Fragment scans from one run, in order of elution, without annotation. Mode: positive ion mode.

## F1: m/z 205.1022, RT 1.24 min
91.0563:16
115.0561:50
116.0602:5
117.0615:22
118.0671:100
119.0725:10
130.0681:42
132.0815:28
142.0671:36
143.0749:57
144.0828:28
146.0621:58
159.0946:13
170.0639:14
188.0741:11

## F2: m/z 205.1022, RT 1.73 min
91.0547:7
115.0571:45
116.0594:7
117.0618:27
118.0677:100
119.0705:13
127.0576:2
130.0668:26
131.0710:4
132.0824:24
133.0852:3
140.0530:3
142.0683:33
143.0749:66
144.0822:34
145.0810:5
146.0629:62
147.0663:5
155.0638:3
159.0936:8
170.0632:21
188.0729:7

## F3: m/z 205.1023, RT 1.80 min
91.0542:12
103.0572:3
115.0571:48
116.0614:8
117.0606:28
118.0678:100
119.0709:10
127.0557:2
130.0679:25
131.0718:4
132.0821:28
133.0841:2
142.0676:40
143.0746:65
144.0823:33
145.0837:2
146.0628:57
147.0652:6
155.0629:4
159.0936:11
170.0625:19
188.0746:8

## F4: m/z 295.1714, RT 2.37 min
91.0546:25
92.0601:4
107.0523:3
118.0683:5
119.0517:51
120.0577:3
121.0705:3
136.0780:100
137.0821:15

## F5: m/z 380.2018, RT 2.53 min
112.0885:7
127.0908:8
130.0514:10
140.0845:4
155.0856:5
173.1219:4
183.1297:10
200.1542:13
213.0930:15
214.0902:4
227.1200:10
255.1120:22
272.1385:100
273.1423:20
315.1813:47
316.1804:6
358.1558:6
375.1819:28
376.1841:6
377.1775:5

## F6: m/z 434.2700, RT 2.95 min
120.0828:22
129.1060:41
130.0520:14
141.1046:18
147.0786:30
183.1519:10
198.1272:12
216.1368:29
217.1358:32
227.1051:17
244.1321:100
245.1326:21
247.1154:14
254.1510:10
256.1695:27
263.1378:28
297.1923:24
315.2047:24
325.2184:11
353.2162:20
369.2508:14
428.2855:14

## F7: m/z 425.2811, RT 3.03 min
98.0619:2
116.0743:12
126.0565:3
169.1357:58
170.1405:6
183.1516:46
184.1543:6
197.1321:45
198.1325:4
211.1474:100
212.1500:14
213.1458:2
215.1429:10
216.1346:2
241.1562:2
310.2165:8
312.1948:9

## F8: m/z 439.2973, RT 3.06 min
98.0615:3
126.0573:4
183.1518:12
195.1168:3
211.1470:10
229.1579:100
230.1605:14
326.2095:49
327.2115:11
328.2095:2

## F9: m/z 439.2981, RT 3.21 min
98.0608:3
116.0737:3
126.0589:3
183.1514:25
184.1559:3
195.1164:2
211.1475:30
212.1497:4
229.1580:100
230.1600:13
326.2098:62
327.2142:11

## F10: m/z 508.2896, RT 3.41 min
120.0825:12
136.0774:53
137.0780:6
147.1143:5
155.0845:27
183.1527:23
211.1453:7
217.1359:29
226.1538:6
229.1573:100
230.1597:18
233.1295:14
240.1711:9
244.1670:31
245.1381:7
249.1630:16
252.1352:15
261.1280:7
337.2246:43
338.2240:8
365.2166:19
484.2916:5

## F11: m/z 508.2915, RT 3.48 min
120.0822:22
127.0888:12
136.0778:55
147.1147:11
155.0838:55
183.1518:34
217.1366:64
218.1383:11
226.1556:18
229.1559:17
233.1322:31
240.1714:19
244.1678:89
245.1396:15
252.1383:30
261.1259:18
304.6914:14
337.2243:100
338.2297:19
365.2204:45
399.2042:11
484.2921:10

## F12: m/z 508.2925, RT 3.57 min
120.0828:18
127.0892:14
136.0778:39
155.0838:40
183.1507:33
217.1366:62
218.1375:9
226.1582:20
233.1328:28
240.1743:19
244.1686:98
245.1353:27
252.1373:34
253.1382:8
261.1280:20
302.1569:11
304.6950:15
337.2253:100
338.2287:18
365.2210:46
399.2044:10
484.2956:10

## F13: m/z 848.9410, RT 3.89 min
226.1270:4
244.1306:35
245.1317:7
263.1402:4
278.1486:4
341.1843:100
342.1850:17
343.1933:3
346.1528:6
363.1722:3
446.2138:3
474.2068:13
475.2162:4
488.2543:4
530.7845:4
531.2760:3
539.7849:5
571.2609:4
656.3539:4
673.3327:3
684.3465:9
685.3484:3

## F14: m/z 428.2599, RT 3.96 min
169.1362:31
171.1172:32
181.1048:9
197.1308:61
199.1108:49
200.1152:9
236.1422:13
263.1420:49
264.1438:9
279.1729:9
280.1663:30
296.2003:39
297.2012:10
298.1795:100
299.1831:17
360.1947:8
367.2679:7
369.2516:16
379.2327:10
395.2608:10
397.2453:70
398.2470:18

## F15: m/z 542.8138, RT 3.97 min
119.0833:7
169.1351:15
181.1036:4
197.1314:28
199.1139:6
212.1059:4
213.0910:4
226.1554:4
230.1164:29
231.1178:4
263.1416:100
264.1439:17
280.1687:6
296.1997:22
297.2036:4
298.1800:10
331.1651:9
360.1939:44
361.1965:8
367.2766:5
379.2337:4
397.2451:7

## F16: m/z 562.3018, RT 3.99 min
120.0835:27
129.1041:22
169.1351:10
181.1000:10
197.1305:11
209.0956:11
217.1374:15
226.1563:35
244.1394:9
245.1292:16
261.1283:7
263.1407:100
264.1498:16
274.1589:7
303.1814:11
303.6823:7
326.1742:16
355.2099:8
373.2255:14
389.2200:12
489.2381:7
536.2855:18

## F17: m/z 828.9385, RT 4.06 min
115.0886:4
181.0990:4
198.1273:4
209.0945:9
226.1224:21
244.1329:39
245.1326:6
296.1649:6
323.1755:7
341.1848:100
342.1875:19
395.2294:8
406.2082:9
408.2612:4
434.2045:23
435.2059:5
436.2529:6
526.2695:9
531.2537:6
645.3430:5
673.3370:10
674.3403:4

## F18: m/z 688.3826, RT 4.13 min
116.0726:14
127.0882:8
155.0851:16
169.1355:98
170.1401:8
197.1300:39
217.1344:10
241.0857:11
245.1311:9
255.0990:12
263.1383:14
302.1517:13
310.1447:10
336.2028:8
338.1362:100
339.1433:16
367.2354:9
409.2084:70
410.2300:13
437.2024:61
438.2052:18
573.3143:8

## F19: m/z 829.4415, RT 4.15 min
115.0883:5
181.0978:5
198.1269:5
209.0951:11
226.1225:21
244.1324:45
245.1313:7
296.1628:5
323.1751:8
341.1834:100
342.1851:18
395.2307:10
406.2086:8
434.2035:21
435.2046:6
436.2528:6
488.2494:4
526.2692:10
531.2567:7
645.3424:7
673.3368:12
674.3395:6

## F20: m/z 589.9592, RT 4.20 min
120.0832:30
169.1345:11
183.1520:35
184.1525:6
197.1312:6
199.1814:14
211.1465:65
212.1504:10
217.1361:51
226.1528:7
231.1723:19
245.1311:100
246.1332:19
263.1425:52
264.1455:10
324.2292:17
340.1998:6
358.2137:42
359.2184:18
441.3023:18
443.3012:9
471.2887:9

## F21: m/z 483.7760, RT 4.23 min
140.0729:13
169.1366:60
170.1383:7
184.1416:8
197.1318:76
198.1338:9
263.1409:100
264.1431:17
266.1157:8
292.1319:15
294.1838:14
296.1990:88
297.2015:13
310.1435:26
360.1928:36
361.1974:11
367.2734:11
381.2175:24
393.2499:16
395.2680:36
396.2684:9
409.2086:26

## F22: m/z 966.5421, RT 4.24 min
169.1362:5
197.1313:3
263.1415:28
264.1444:4
292.1311:2
296.1994:3
310.1425:5
360.1944:100
361.1966:22
362.1992:3
381.2154:8
409.2089:21
410.2113:4
459.2589:2
480.2817:7
508.2762:23
509.2787:6
607.3444:3

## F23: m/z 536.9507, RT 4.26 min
120.0810:20
129.1050:36
136.0777:24
169.1333:29
170.1355:9
209.0975:8
215.1201:8
217.1351:23
226.1575:40
240.1362:20
245.1311:21
247.1469:8
258.1464:10
261.1144:9
263.1412:100
264.1479:9
274.1593:8
326.1758:13
337.1937:8
371.1914:9
376.1704:8
389.2062:16

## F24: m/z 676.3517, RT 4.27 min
120.0835:11
129.1059:8
166.0883:6
169.1360:5
181.0988:8
197.1322:6
201.1080:5
209.0916:7
217.1345:21
226.1574:35
229.1045:10
245.1292:11
263.1407:100
264.1450:12
326.1736:10
360.1905:6
371.2065:5
373.2240:5
376.1721:13
389.2209:13
417.2289:6
431.2216:5

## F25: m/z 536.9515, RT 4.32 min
120.0837:11
129.1050:41
136.0769:16
169.1358:26
181.1288:9
195.1159:7
197.1328:11
209.0960:8
213.1277:11
215.1208:7
217.1348:33
226.1558:41
240.1370:23
245.1313:24
258.1478:11
263.1409:100
264.1459:18
306.2194:20
326.1704:16
371.1895:11
376.1733:9
389.1987:15

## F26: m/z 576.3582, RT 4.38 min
155.0847:35
183.1520:30
211.1461:27
231.1712:27
254.1544:19
283.1753:15
313.6967:14
317.1990:15
331.1965:22
342.2054:58
342.7036:20
356.2015:24
356.7057:16
390.7342:87
391.2338:38
393.2291:13
404.7289:100
405.2293:32
405.7352:17
410.2504:24
447.2697:13
467.2731:13

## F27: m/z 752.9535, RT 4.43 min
126.0571:2
169.1362:3
183.1528:4
195.1150:4
197.1306:3
211.1478:7
263.1410:69
264.1447:12
296.1988:4
308.1984:7
360.1939:100
361.1971:25
362.1999:4
391.2324:3
409.2446:4
537.3042:4
620.3396:2
638.3528:4
751.4362:4

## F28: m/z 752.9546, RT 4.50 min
126.0590:3
183.1508:3
195.1140:3
197.1326:3
211.1471:5
263.1417:65
264.1445:9
296.1964:2
308.1997:5
360.1943:100
361.1961:23
362.1999:3
391.2352:3
409.2439:5
537.3023:3
620.3417:2
638.3544:4
639.3489:2
751.4387:4

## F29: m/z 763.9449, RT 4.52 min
126.0577:6
183.1519:10
195.1154:4
197.1303:4
211.1472:15
263.1407:50
264.1454:7
296.1984:2
308.1988:8
360.1932:100
361.1962:24
362.1982:3
382.1795:3
409.2453:4
527.7990:2
638.3512:3
707.3969:13
707.8975:13
708.3985:5

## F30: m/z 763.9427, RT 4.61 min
126.0590:5
183.1512:10
195.1167:5
211.1474:14
263.1413:54
264.1453:8
308.1964:7
360.1929:100
361.1980:29
362.1992:4
382.1815:8
528.2958:3
537.2966:3
707.3942:15
707.9000:10
708.3969:5

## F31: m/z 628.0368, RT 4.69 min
136.0776:74
147.0454:7
155.0836:7
169.1347:31
181.0981:52
183.1535:12
197.1316:24
231.1717:34
241.0865:10
258.0965:7
264.1379:11
275.1063:20
280.1689:13
292.1292:100
293.1362:13
310.2129:13
342.7068:9
367.2344:8
393.2334:11
410.2433:8
421.1760:22
510.8001:12

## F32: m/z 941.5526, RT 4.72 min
136.0778:34
169.1367:13
181.0979:38
183.1500:13
197.1317:16
211.1470:22
231.1736:20
258.1084:18
275.1056:21
292.1306:100
293.1312:16
310.2159:13
324.2281:15
404.1448:13
421.1715:75
422.1762:18
441.3084:41
615.8747:12
617.2986:13
730.3746:14
730.9509:12
731.4410:15

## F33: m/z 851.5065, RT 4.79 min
169.1362:61
170.1394:8
183.1519:26
197.1307:18
211.1469:34
231.1731:50
310.2117:7
324.2297:15
338.1374:59
339.1403:10
409.2088:62
410.2177:14
437.2030:100
438.2046:23
441.3069:31
442.3101:7
461.2679:11
510.8038:8
550.2875:21
607.3083:9
615.8716:7
683.3986:7

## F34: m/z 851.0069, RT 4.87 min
169.1365:35
183.1527:19
197.1304:13
211.1472:33
231.1733:50
310.2146:8
324.2294:18
338.1375:46
409.2100:51
410.2169:13
437.2032:100
438.2079:23
441.3087:30
442.3097:8
461.2710:9
461.7711:8
510.8044:10
517.8119:9
550.2863:20
607.3099:8
615.8768:11
711.3942:8

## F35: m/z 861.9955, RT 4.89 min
169.1371:45
183.1513:22
197.1309:14
211.1478:23
231.1744:37
232.1769:8
324.2310:14
338.1373:38
409.2082:45
410.2143:8
437.2016:70
438.2078:20
441.3055:22
442.3128:7
461.2682:11
517.8101:7
550.2866:21
551.2903:7
627.8373:7
742.4393:7
812.4492:14
861.9861:100

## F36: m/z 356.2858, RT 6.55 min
96.0824:10
124.0763:5
142.0878:32
310.2749:100
311.2793:22
312.2797:3
356.2836:5

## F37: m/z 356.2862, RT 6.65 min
96.0805:11
142.0887:23
310.2756:100
311.2778:23
356.2819:6

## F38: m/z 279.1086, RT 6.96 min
152.0635:21
153.0711:5
165.0726:27
166.0786:17
167.0885:100
168.0912:12
176.0652:18
177.0718:53
178.0790:82
179.0848:26
194.0740:23
195.0823:57
196.0876:17
205.0737:20
223.0773:17
224.0827:9

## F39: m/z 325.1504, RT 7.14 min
145.0315:5
152.0656:9
165.0732:15
166.0793:10
167.0872:72
168.0916:10
176.0674:7
177.0729:38
178.0792:54
179.0864:31
180.0883:4
194.0753:18
195.0828:100
196.0876:21
205.0686:94
206.0718:14
207.0776:6
223.0775:70
224.0829:13
233.0621:33

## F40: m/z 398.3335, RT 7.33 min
98.0611:5
127.0406:2
128.0739:4
138.1300:15
144.0674:2
156.0678:3
166.1240:4
184.1349:30
185.1380:4
212.1309:4
230.1406:3
284.2604:2
352.3226:100
353.3260:24
354.3247:2

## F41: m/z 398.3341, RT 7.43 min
98.0607:5
127.0394:2
128.0737:3
138.1300:13
144.0666:2
156.0681:3
166.1254:5
184.1355:22
185.1389:3
212.1303:5
230.1408:4
284.2616:3
352.3234:100
353.3260:23
354.3297:2

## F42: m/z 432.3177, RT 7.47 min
172.1149:13
173.1162:2
200.1096:13
218.1205:46
219.1234:7
246.1152:8
264.1258:3
386.3067:100
387.3094:22
388.3129:3

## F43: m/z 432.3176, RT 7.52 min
120.0825:2
172.1146:15
200.1102:13
218.1202:48
219.1234:6
246.1142:9
264.1266:3
386.3064:100
387.3106:25
388.3102:5

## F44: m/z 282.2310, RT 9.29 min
106.0664:4
134.0984:100
135.1036:9
170.0976:3
210.1298:19
211.1396:20
212.1390:5
224.1468:3

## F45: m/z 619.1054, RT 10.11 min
225.0533:6
227.0407:8
289.9473:8
299.0633:5
300.0677:6
301.0577:6
331.9575:9
359.0322:7
361.0262:6
393.9722:6
415.9781:6
417.0381:7
420.9930:5
455.9875:6
475.9937:10
477.9905:12
540.0071:43
558.0197:17
619.0974:100

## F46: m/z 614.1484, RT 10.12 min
167.0577:12
207.0352:20
223.0658:65
224.0666:16
225.0464:67
267.0013:32
281.0539:19
285.0133:82
286.0100:24
287.0122:19
299.0650:66
300.0634:19
301.0627:12
341.0226:21
355.0710:100
356.0719:49
357.0675:34
358.0644:14
359.0326:51
360.0328:25
361.0273:14
418.9973:15

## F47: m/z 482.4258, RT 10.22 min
138.1326:11
156.0678:7
166.1200:7
184.1356:20
212.1286:12
230.1388:8
436.4143:100
437.4173:22
438.4204:5

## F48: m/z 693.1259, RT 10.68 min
223.0659:3
225.0558:3
282.0505:2
299.0608:2
300.0651:3
301.0581:4
361.0244:2
400.9895:2
401.9788:2
402.9820:3
416.0325:2
419.0001:3
419.9991:2
420.9937:5
491.0515:3
549.4866:11
550.4882:6
551.4998:13
552.5051:5
693.1171:100

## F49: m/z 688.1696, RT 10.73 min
149.0468:14
167.0584:24
223.0658:50
224.0689:18
225.0474:51
267.0016:25
281.0534:18
285.0125:61
286.0132:19
299.0632:41
300.0638:17
341.0199:28
342.0217:11
343.0145:12
355.0696:100
356.0714:41
357.0692:35
359.0299:90
360.0288:37
361.0274:27
429.0904:19
549.4866:17

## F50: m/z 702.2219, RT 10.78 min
207.0353:7
223.0669:29
225.0468:17
267.0029:17
281.0528:17
285.0114:28
286.0151:6
297.0850:7
299.0643:58
300.0660:11
341.0185:16
355.0709:100
356.0706:27
357.0711:18
359.0295:52
360.0311:14
361.0277:10
371.1036:14
373.0833:8
429.0865:9
430.0899:7
563.4982:9

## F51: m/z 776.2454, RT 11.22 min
223.0660:21
225.0473:13
267.0036:12
281.0525:14
285.0120:23
286.0172:5
297.0858:7
299.0636:53
300.0652:10
341.0185:13
355.0702:100
356.0699:25
357.0677:17
359.0287:44
360.0320:10
361.0243:7
371.1000:10
372.1014:7
373.0912:8
415.0363:8
429.0890:14
430.0891:6

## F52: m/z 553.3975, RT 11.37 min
263.1995:5
312.1747:3
313.1818:100
314.1858:16
315.1798:4

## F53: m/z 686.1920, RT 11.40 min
207.0338:16
223.0664:55
224.0662:13
225.0467:50
226.0479:9
267.0007:14
281.0532:25
282.0523:6
285.0117:29
286.0117:7
297.0831:9
299.0629:82
300.0645:23
301.0610:11
341.0171:7
355.0698:100
356.0695:29
357.0701:17
359.0278:16
360.0310:6
371.0987:8
429.0856:16

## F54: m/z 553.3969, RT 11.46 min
263.1995:5
313.1819:100
314.1862:18
315.1829:5
551.3733:2

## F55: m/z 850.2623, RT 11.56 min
223.0668:17
225.0465:8
267.0000:7
281.0530:12
285.0115:21
286.0117:5
297.0827:6
299.0637:33
300.0648:8
341.0206:14
355.0697:100
356.0699:31
357.0683:17
359.0284:39
360.0312:9
361.0268:6
371.1009:13
372.1026:5
373.0868:8
415.0366:7
429.0899:19
430.0921:6

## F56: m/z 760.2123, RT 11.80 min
207.0338:7
223.0664:46
224.0684:9
225.0471:24
267.0008:9
281.0537:22
285.0121:23
286.0103:7
297.0832:6
299.0630:55
300.0641:15
301.0620:8
341.0215:6
355.0697:100
356.0698:28
357.0681:16
358.0672:5
359.0292:23
360.0302:8
371.0996:12
373.0836:6
429.0885:11

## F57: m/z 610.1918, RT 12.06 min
149.0478:9
167.0587:18
221.0868:25
239.0971:55
240.0986:10
267.0014:17
281.0541:22
285.0117:64
286.0114:17
287.0091:9
299.0621:51
300.0632:12
301.0636:10
303.0196:9
344.9756:10
355.0704:100
356.0703:31
357.0684:18
400.9824:12
415.0365:12
418.9929:22
419.9935:8

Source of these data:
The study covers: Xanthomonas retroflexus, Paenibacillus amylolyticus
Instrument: microTOF LC
Time: 48 h
Extract: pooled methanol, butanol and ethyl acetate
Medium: 50% tryptic soy agar
Dataset: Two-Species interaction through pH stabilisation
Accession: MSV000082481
